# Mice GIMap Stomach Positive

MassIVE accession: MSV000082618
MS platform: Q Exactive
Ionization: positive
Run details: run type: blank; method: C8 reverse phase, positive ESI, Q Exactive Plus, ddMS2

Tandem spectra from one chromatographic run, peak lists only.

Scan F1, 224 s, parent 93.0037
Medium [10-30%]: 79.9518	80.0808
Very strong [70-100%]: 66.0339

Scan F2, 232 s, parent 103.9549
Medium [10-30%]: 62.9291
Strong [30-70%]: 58.0653
Very strong [70-100%]: 60.0809

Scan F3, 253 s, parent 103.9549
Weak [0-10%]: 86.0961
Medium [10-30%]: 62.9291
Strong [30-70%]: 58.0653
Very strong [70-100%]: 60.0809
